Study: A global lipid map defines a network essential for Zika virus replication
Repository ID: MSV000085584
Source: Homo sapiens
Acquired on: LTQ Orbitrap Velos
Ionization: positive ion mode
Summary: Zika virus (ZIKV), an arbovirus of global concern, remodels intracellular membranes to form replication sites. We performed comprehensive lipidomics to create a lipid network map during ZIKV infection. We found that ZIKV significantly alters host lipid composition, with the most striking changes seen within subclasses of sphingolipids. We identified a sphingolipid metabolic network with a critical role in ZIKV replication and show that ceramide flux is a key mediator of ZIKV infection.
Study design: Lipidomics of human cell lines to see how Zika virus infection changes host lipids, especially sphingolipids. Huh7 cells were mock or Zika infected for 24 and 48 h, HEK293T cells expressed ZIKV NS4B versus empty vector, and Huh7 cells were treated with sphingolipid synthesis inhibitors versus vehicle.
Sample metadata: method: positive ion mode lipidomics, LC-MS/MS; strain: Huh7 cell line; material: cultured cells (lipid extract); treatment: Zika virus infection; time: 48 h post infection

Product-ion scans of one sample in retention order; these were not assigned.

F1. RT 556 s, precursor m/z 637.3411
Product m/z	I(rel)
165.031	28
241.062	19
297.125	34
353.188	393
525.151	12
525.221	83
581.282	578
637.341	999

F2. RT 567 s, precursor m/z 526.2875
Product m/z	I(rel)
167.980	214
185.990	26
465.235	999
483.246	40
526.288	757

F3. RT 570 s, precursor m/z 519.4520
Product m/z	I(rel)
266.330	147
357.276	174
377.180	250
422.865	124
434.155	229
435.064	211
437.090	973
437.988	242
459.329	999
460.033	325
461.193	660
462.093	115
477.324	267
483.282	211
494.299	121
501.448	372
510.437	168
513.801	198

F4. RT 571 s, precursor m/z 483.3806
Product m/z	I(rel)
276.923	5
341.337	8
342.297	54
401.217	7
422.389	8
425.295	9
464.297	23
465.299	219
466.311	6
483.377	999

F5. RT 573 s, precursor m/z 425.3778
Product m/z	I(rel)
127.031	131
177.143	150
187.143	151
191.167	181
203.134	133
215.081	185
217.127	215
229.192	239
231.171	228
257.171	212
259.221	139
285.197	294
301.185	165
339.272	229
343.150	133
355.240	157
369.317	125
407.348	999

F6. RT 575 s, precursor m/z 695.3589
Product m/z	I(rel)
457.252	176
460.346	795
461.363	633
502.243	650
503.313	359
504.446	999
505.314	219
575.663	145
597.616	344
610.374	324
611.134	288
613.090	465
621.563	151
635.304	144
637.293	488
665.258	165
677.472	272
678.464	185

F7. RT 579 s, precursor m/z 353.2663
Product m/z	I(rel)
95.115	101
147.062	66
179.117	99
213.096	101
218.182	88
219.202	127
229.083	130
230.155	130
235.234	80
268.825	146
270.896	82
278.027	131
293.318	72
299.283	72
309.318	73
323.234	82
335.354	999
336.417	166

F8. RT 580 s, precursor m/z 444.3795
Product m/z	I(rel)
173.068	213
174.974	78
217.131	84
257.241	91
301.276	92
311.363	283
337.152	71
347.384	82
358.688	325
359.333	208
362.097	64
363.005	164
370.260	76
385.424	116
386.290	141
387.119	271
426.431	999
427.309	378

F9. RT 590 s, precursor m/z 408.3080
Product m/z	I(rel)
94.026	87
128.954	121
136.074	85
150.088	63
164.105	110
178.120	188
192.135	97
206.151	84
221.175	188
248.162	257
249.166	183
250.178	999
266.172	537
267.176	353
268.178	142
268.890	62
390.297	113
408.304	249

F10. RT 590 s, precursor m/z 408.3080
Product m/z	I(rel)
220.184	186
221.180	859
222.177	165
248.205	101
249.187	303
250.190	999
251.083	21
266.173	728
294.224	42
334.406	54
362.322	654
390.390	54
391.408	23
406.350	139

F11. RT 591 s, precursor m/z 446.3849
Product m/z	I(rel)
117.025	104
128.954	999
166.970	123
174.016	141
175.029	365
182.940	124
188.821	119
198.791	99
209.756	131
261.229	114
263.012	120
340.885	211
410.318	114
415.936	118

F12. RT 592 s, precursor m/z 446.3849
Product m/z	I(rel)
129.063	79
163.106	54
175.137	125
328.406	61
347.310	77
361.173	128
365.012	95
386.221	195
387.327	92
388.279	112
389.157	128
391.280	59
396.307	69
403.107	154
428.505	285
429.355	185
430.135	999
437.313	66

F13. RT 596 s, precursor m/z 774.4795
Product m/z	I(rel)
346.196	133
351.218	126
393.203	168
403.064	180
589.483	247
689.453	999
690.248	283
692.240	617
693.113	351
711.554	249
712.432	151
714.604	386
715.279	398
716.358	381
717.120	170
729.531	320
730.518	226
756.567	227

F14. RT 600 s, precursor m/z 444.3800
Product m/z	I(rel)
175.115	320
301.232	161
311.225	456
339.211	191
359.022	531
359.892	646
362.936	442
384.163	383
384.975	400
386.166	553
387.169	793
400.109	170
408.411	329
426.427	999
427.317	599
429.174	446
435.655	186
438.294	167

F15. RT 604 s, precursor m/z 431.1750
Product m/z	I(rel)
160.974	147
174.942	46
179.021	24
208.997	30
210.948	27
225.057	77
311.246	999
312.321	261
318.934	160
320.851	181
335.066	23
343.023	44
345.979	24
349.318	29
371.159	65
373.089	58
375.081	216
413.267	54

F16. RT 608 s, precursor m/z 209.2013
Product m/z	I(rel)
101.135	28
119.060	23
126.148	24
129.006	40
131.055	42
138.000	21
149.013	900
163.212	25
167.158	278
191.124	999

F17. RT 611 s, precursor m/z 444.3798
Product m/z	I(rel)
113.057	36
128.953	180
132.006	166
146.134	33
156.006	102
173.033	999
174.039	176
175.028	62
185.154	67
192.214	38
274.909	65
311.294	114
328.933	40
386.238	108
394.872	40
397.659	33

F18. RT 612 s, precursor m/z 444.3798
Product m/z	I(rel)
132.006	163
173.066	999
174.053	633
175.028	600
177.024	180
187.122	176
359.191	766
360.003	516
361.995	384
362.909	658
384.401	374
385.193	496
386.380	760
387.281	806
401.142	279
426.428	459
427.303	694
429.088	507

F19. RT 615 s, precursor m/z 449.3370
Product m/z	I(rel)
117.009	112
128.825	73
128.953	779
146.160	88
148.848	85
151.960	80
227.203	63
243.019	71
256.309	62
273.201	71
294.319	130
295.319	999
306.850	72
360.029	83
370.436	68

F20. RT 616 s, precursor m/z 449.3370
Product m/z	I(rel)
128.972	308
184.113	180
243.190	891
249.894	193
285.105	201
291.281	163
295.339	999
335.224	153
364.027	460
365.247	187
367.103	481
388.923	245
389.975	229
391.286	351
417.312	189
431.430	824
432.195	275
433.288	180

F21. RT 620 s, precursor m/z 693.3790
Product m/z	I(rel)
183.982	231
420.897	162
504.162	380
563.233	452
571.491	205
595.453	278
608.378	999
609.215	364
611.129	565
612.251	208
617.535	385
632.878	187
635.138	340
649.279	272
650.282	237
674.348	427
675.550	229
684.222	196

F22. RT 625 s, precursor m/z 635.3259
Product m/z	I(rel)
215.059	29
219.147	37
241.099	134
271.215	62
335.124	23
467.082	49
523.120	345
553.054	24
578.249	20
579.207	999
617.419	24
618.495	35

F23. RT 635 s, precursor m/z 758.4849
Product m/z	I(rel)
184.014	427
281.140	999
415.220	383
430.187	323
504.276	284
673.295	870
674.395	634
677.321	436
696.343	449
699.762	340
700.503	592
701.273	292
714.362	839
727.306	282
736.490	309
738.462	411
740.910	562
741.642	476

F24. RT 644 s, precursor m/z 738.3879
Product m/z	I(rel)
229.183	34
302.242	52
520.381	220
548.281	999
548.975	44
653.081	97
654.015	21
656.255	56
657.222	44
678.457	24
680.543	38
692.583	30
719.940	26
720.886	52
721.773	31

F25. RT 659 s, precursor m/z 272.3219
Product m/z	I(rel)
81.098	66
109.093	120
117.004	145
129.135	128
142.189	134
144.931	216
156.115	83
166.068	125
173.188	254
183.211	130
211.040	307
213.247	431
214.146	185
230.217	177
231.030	169
237.189	85
254.251	999
256.123	120

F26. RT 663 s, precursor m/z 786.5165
Product m/z	I(rel)
184.149	158
479.809	145
601.654	316
606.862	132
689.092	149
701.228	432
702.049	477
705.069	766
712.787	169
725.913	292
727.380	397
729.585	327
742.121	290
743.437	392
750.572	155
768.834	264
769.692	169
786.506	999

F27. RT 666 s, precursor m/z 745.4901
Product m/z	I(rel)
128.954	104
160.852	35
163.112	63
172.175	43
184.073	608
185.077	54
219.174	999
240.303	41
357.148	114
461.202	44
488.511	41
501.569	39
591.715	36
663.862	34
673.874	38
698.527	43

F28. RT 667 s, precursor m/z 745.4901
Product m/z	I(rel)
203.088	65
219.121	999
439.141	21
616.357	29
660.160	33
661.266	26
663.290	73
664.212	24
672.231	116
687.520	36
727.516	85
728.428	282

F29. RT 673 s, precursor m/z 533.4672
Product m/z	I(rel)
144.955	285
227.066	268
347.195	105
448.252	745
449.265	156
451.003	94
468.800	93
473.215	334
474.228	204
475.263	999
476.359	91
477.266	140
491.429	283
515.618	566
517.245	195
524.945	559
525.596	130
533.474	713

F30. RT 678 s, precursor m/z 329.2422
Product m/z	I(rel)
117.112	70
143.133	117
174.983	98
186.047	78
187.212	158
209.200	64
247.210	118
250.937	226
252.963	538
255.260	124
258.119	84
268.298	134
269.284	214
270.192	118
273.252	114
301.217	184
311.305	999
312.246	203

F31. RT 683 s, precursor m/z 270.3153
Product m/z	I(rel)
98.103	86
103.066	33
127.057	128
129.126	42
130.122	34
164.994	42
174.126	47
187.161	66
188.009	38
189.057	25
211.047	39
212.054	98
224.283	68
227.023	36
252.226	999
253.260	243
254.282	66

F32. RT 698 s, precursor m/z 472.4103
Product m/z	I(rel)
307.993	88
325.404	93
330.727	200
361.236	526
387.111	278
388.349	128
391.026	225
404.882	83
406.062	143
412.331	239
413.467	227
414.293	532
415.358	389
416.212	209
417.274	999
429.268	93
454.233	707
455.372	600

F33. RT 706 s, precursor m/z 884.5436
Product m/z	I(rel)
286.956	668
385.238	323
475.182	220
621.502	999
624.451	190
670.389	203
784.969	184
797.575	308
799.411	445
800.163	213
802.133	358
803.185	250
824.417	367
825.161	233
826.918	301
854.189	433
866.541	358
867.617	290

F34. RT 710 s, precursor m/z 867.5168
Product m/z	I(rel)
293.171	67
311.221	82
367.220	22
383.245	36
385.233	999
387.323	30
465.378	25
483.297	101
621.559	39
639.522	28
695.514	281
713.617	44
769.552	65
775.595	57
785.374	20
831.584	42
849.532	400

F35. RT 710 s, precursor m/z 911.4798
Product m/z	I(rel)
124.937	8
176.992	18
198.974	6
373.211	16
509.204	317
527.214	156
561.257	12
583.240	22
837.432	9
911.480	999

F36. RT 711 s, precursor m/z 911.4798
Product m/z	I(rel)
509.231	999
510.214	138
527.212	33
893.627	24

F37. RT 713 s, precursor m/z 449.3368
Product m/z	I(rel)
182.950	123
222.280	130
253.265	114
291.286	163
308.069	161
309.177	183
311.849	116
335.334	110
347.256	105
367.038	173
371.369	150
393.083	154
405.322	193
406.386	261
413.265	196
429.438	125
431.350	999
432.302	210

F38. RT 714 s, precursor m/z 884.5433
Product m/z	I(rel)
287.013	784
456.258	110
499.471	100
601.295	264
621.593	999
651.572	101
739.485	93
782.479	171
797.685	336
799.089	217
803.364	124
826.380	223
827.218	100
841.349	122
859.182	94
862.605	202
866.711	237
875.360	103

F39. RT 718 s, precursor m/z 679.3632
Product m/z	I(rel)
450.463	75
452.399	88
594.060	172
595.041	292
597.111	193
598.231	76
618.640	127
619.425	226
621.317	999
622.579	113
634.984	81
635.900	150
661.041	320
661.792	370
662.610	729
663.616	171
664.448	94
669.816	76

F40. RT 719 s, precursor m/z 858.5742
Product m/z	I(rel)
237.981	104
496.484	217
598.579	136
640.119	138
643.395	355
673.563	130
742.814	104
773.064	514
773.935	152
776.929	325
798.647	258
800.770	497
802.487	357
808.145	139
816.424	108
826.571	108
828.544	109
840.492	999

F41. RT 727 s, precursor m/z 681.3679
Product m/z	I(rel)
371.185	21
475.230	63
557.477	22
565.327	33
566.284	43
599.279	22
621.399	152
622.417	999
623.130	75
639.454	195
663.604	126
673.007	35

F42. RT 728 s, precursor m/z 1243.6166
Product m/z	I(rel)
433.193	21
509.152	40
510.158	21
566.289	21
621.374	560
622.296	999
623.319	561

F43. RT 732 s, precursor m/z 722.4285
Product m/z	I(rel)
183.977	365
353.160	130
478.251	106
503.277	113
510.303	88
534.203	71
621.334	384
624.275	62
637.240	165
638.269	186
640.265	145
641.202	159
643.363	87
661.492	193
677.035	107
681.206	70
704.150	169
705.487	999

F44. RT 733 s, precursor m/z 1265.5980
Product m/z	I(rel)
643.286	567
644.316	999
645.294	519

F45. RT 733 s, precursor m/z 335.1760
Product m/z	I(rel)
205.017	49
213.205	82
215.151	47
223.086	150
231.109	39
243.254	422
271.161	292
277.167	90
279.063	999
281.144	59
317.232	21

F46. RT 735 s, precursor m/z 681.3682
Product m/z	I(rel)
184.003	59
397.049	69
539.596	42
541.358	59
565.338	59
566.313	161
583.488	72
596.585	189
599.131	189
621.239	144
622.327	999
626.605	169
633.410	55
638.517	72
639.401	83
645.614	76
663.243	60
673.069	251

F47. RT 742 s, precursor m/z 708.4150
Product m/z	I(rel)
453.163	74
549.652	76
560.423	75
567.474	97
585.774	57
609.324	77
621.353	999
623.243	731
624.390	149
626.341	316
627.254	53
648.110	256
649.214	57
652.332	117
664.444	56
688.186	77
690.389	414
691.438	466

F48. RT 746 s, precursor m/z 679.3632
Product m/z	I(rel)
250.289	141
276.913	144
296.264	220
372.324	163
484.751	129
562.397	119
594.139	417
597.080	147
598.015	171
601.581	125
606.674	161
619.334	411
621.511	766
635.188	120
637.111	140
653.328	270
661.612	795
662.595	999

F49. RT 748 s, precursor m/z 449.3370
Product m/z	I(rel)
141.088	232
142.126	313
249.088	267
291.288	165
309.056	368
333.313	164
343.229	322
367.115	328
380.894	205
389.222	341
390.172	431
391.262	497
392.368	225
405.403	317
409.222	186
431.166	712
432.176	999
433.279	317

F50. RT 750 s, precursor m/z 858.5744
Product m/z	I(rel)
444.205	81
455.182	122
456.187	165
479.234	146
503.177	999
504.206	984
516.508	90
521.237	95
522.238	115
534.715	108
673.778	89
720.557	802
771.602	178
773.093	170
774.195	80
801.332	83
822.595	114
840.609	175

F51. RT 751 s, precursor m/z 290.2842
Product m/z	I(rel)
112.997	294
122.129	999
128.925	273
157.186	59
166.951	43
189.128	52
204.989	146
217.273	93
230.108	233
232.135	234
232.868	96
234.143	114
248.765	249
251.090	48
260.196	150
272.289	951
273.194	346
274.165	47

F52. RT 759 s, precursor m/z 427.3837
Product m/z	I(rel)
188.157	118
192.160	123
216.183	159
217.203	180
218.218	151
229.198	131
230.214	217
231.248	172
232.210	174
257.218	113
258.226	188
284.227	112
285.345	122
286.263	178
287.261	112
356.326	123
408.400	761
409.398	999

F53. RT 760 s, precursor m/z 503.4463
Product m/z	I(rel)
128.847	97
173.187	89
405.278	253
419.136	110
421.123	468
421.965	92
443.401	174
445.176	355
454.938	86
459.154	171
460.019	176
460.870	98
467.500	129
485.409	506
486.447	999
488.426	196
494.409	182
495.361	104

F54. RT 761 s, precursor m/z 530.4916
Product m/z	I(rel)
159.209	198
189.090	205
191.192	384
231.111	279
241.229	238
371.236	332
372.809	215
407.190	415
433.334	228
445.137	999
448.151	268
471.468	575
472.352	472
473.355	590
485.474	295
494.379	233
512.581	836
513.371	699

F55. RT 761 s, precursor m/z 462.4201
Product m/z	I(rel)
128.999	119
135.158	115
136.071	101
149.169	104
160.209	93
163.132	110
218.214	83
285.262	111
290.336	139
378.172	103
381.186	150
392.192	78
404.391	99
409.401	168
425.483	122
427.350	684
444.487	999
445.223	582

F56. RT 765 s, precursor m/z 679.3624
Product m/z	I(rel)
184.046	96
318.274	65
497.267	91
519.416	88
553.003	68
577.638	73
581.614	94
594.319	150
596.944	245
607.177	75
619.105	177
621.381	337
623.346	100
635.498	119
644.862	98
652.252	74
661.386	590
662.588	999

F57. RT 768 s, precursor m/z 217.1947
Product m/z	I(rel)
95.038	214
119.141	71
147.148	513
157.126	37
158.065	999
159.091	119
161.208	586
173.212	186
176.088	200
176.951	57
193.999	43

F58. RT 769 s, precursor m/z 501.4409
Product m/z	I(rel)
218.125	255
223.950	228
343.146	315
360.249	291
407.420	169
416.813	658
427.303	295
429.512	167
431.277	167
433.872	217
441.016	677
442.164	552
445.336	235
458.349	245
464.651	313
482.368	344
483.266	720
484.532	999

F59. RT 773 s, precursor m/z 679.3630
Product m/z	I(rel)
184.020	313
210.112	54
279.143	54
296.224	45
495.412	44
556.594	63
567.500	73
594.334	85
595.268	62
597.237	182
621.397	137
623.490	92
636.296	69
653.673	53
657.118	54
661.340	225
662.545	999
670.519	63

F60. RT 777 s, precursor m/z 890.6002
Product m/z	I(rel)
95.099	415
115.904	314
180.046	320
182.979	339
285.291	409
355.345	309
377.233	330
383.942	332
456.420	418
484.700	324
487.217	583
505.226	661
509.207	929
510.211	601
527.211	999
541.678	358
547.733	363
870.751	335

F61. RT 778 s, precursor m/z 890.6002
Product m/z	I(rel)
487.258	570
488.326	358
505.242	209
507.344	104
509.233	999
510.197	564
511.196	125
647.511	68
718.479	144
742.971	55
803.674	58
809.013	75
816.385	50
827.485	60
846.595	47
871.600	58
872.428	63
873.472	48

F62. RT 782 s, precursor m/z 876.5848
Product m/z	I(rel)
99.047	30
117.929	27
204.815	32
229.878	35
286.990	999
287.993	134
304.994	40
357.981	31
414.386	30
451.904	31
520.307	30
564.723	31
641.778	30
658.309	34
660.158	36
855.775	33

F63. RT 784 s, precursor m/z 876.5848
Product m/z	I(rel)
229.167	57
286.988	999
287.972	231
440.178	65
647.332	64
658.269	103
789.490	85
791.361	126
794.559	112
795.302	75
802.430	72
814.419	63
816.129	202
818.648	136
832.221	59
858.324	103
858.957	62
859.868	62

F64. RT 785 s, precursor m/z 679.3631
Product m/z	I(rel)
184.130	957
185.073	123
359.348	76
530.537	73
588.869	75
594.123	295
596.556	160
597.452	180
611.128	166
619.410	122
621.335	344
623.709	155
635.143	106
635.932	99
638.830	77
659.299	74
661.587	623
662.529	999

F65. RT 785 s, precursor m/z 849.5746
Product m/z	I(rel)
163.112	26
179.107	21
184.073	58
219.174	999
252.062	92
262.119	25
280.132	23
308.124	474
336.192	178
364.186	178

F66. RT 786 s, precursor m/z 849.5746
Product m/z	I(rel)
219.219	323
308.061	221
363.424	72
364.235	701
469.544	72
470.263	393
526.190	329
580.717	84
581.815	369
582.465	999
688.362	104
720.518	72
743.896	128
744.569	141
763.763	60
799.943	67
800.628	117
832.697	86

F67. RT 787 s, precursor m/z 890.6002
Product m/z	I(rel)
184.073	268
211.053	182
266.005	253
410.735	178
487.218	555
488.221	384
505.236	260
506.231	195
509.204	999
510.207	765
522.460	187
524.397	183
527.215	432
528.217	242
681.115	195
763.098	199
773.464	180
857.664	206

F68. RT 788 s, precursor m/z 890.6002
Product m/z	I(rel)
407.241	72
487.263	332
488.213	311
489.425	121
505.176	999
507.206	723
509.252	515
510.169	544
511.181	251
512.183	57
513.182	47
528.308	56
631.549	53
816.584	76
830.855	116
832.551	57
872.768	229
873.578	340

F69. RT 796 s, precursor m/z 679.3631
Product m/z	I(rel)
184.012	999
185.081	116
239.059	51
291.286	48
335.142	53
497.387	56
538.502	48
594.229	97
595.037	96
597.260	145
611.237	56
619.215	141
621.423	61
623.372	96
635.601	112
637.102	58
661.362	283
662.437	555

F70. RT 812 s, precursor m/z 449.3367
Product m/z	I(rel)
284.985	215
289.214	128
290.207	226
291.260	244
309.206	277
347.345	124
363.879	127
365.021	165
366.446	137
368.064	136
381.099	150
388.984	117
391.393	179
393.344	149
407.253	162
431.220	999
440.065	225
440.739	122

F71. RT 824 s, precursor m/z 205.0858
Product m/z	I(rel)
105.085	314
108.147	336
114.911	270
120.854	314
121.101	435
161.003	354
162.128	999
164.920	860
178.962	435
205.087	671

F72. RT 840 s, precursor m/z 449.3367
Product m/z	I(rel)
128.978	149
284.911	143
290.227	167
291.189	132
292.954	87
313.380	85
346.345	113
367.032	106
373.421	89
380.942	162
391.040	165
393.283	110
405.335	160
413.138	209
431.198	999
432.219	159
433.236	113
440.953	103

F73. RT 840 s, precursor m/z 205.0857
Product m/z	I(rel)
128.952	247
147.104	257
164.921	999
178.959	449

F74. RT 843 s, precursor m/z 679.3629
Product m/z	I(rel)
184.117	44
196.245	66
294.197	999
295.203	550
325.303	52
338.813	52
385.383	351
386.279	557
484.335	51
509.541	43
538.297	62
581.556	97
594.344	45
597.276	54
620.936	136
621.696	38
661.443	478
662.461	491
